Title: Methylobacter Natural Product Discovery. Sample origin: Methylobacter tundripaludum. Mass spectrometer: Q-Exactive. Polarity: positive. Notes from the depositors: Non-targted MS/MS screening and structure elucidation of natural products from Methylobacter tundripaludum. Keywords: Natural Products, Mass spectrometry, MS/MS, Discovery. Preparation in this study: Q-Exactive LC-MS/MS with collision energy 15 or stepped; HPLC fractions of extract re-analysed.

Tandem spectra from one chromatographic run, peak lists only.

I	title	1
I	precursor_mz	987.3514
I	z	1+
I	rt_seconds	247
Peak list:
987.354, 100
470.112, 75
512.122, 47
969.343, 46
411.075, 17
886.307, 10
873.312, 9
528.141, 7
817.310, 4
529.145, 4
//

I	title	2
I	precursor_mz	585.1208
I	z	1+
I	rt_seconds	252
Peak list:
562.105, 100
585.121, 16
521.078, 11
544.093, 10
580.116, 2
//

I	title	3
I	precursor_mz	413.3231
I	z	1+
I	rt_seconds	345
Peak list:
413.323, 100
372.166, 3
372.296, 2
//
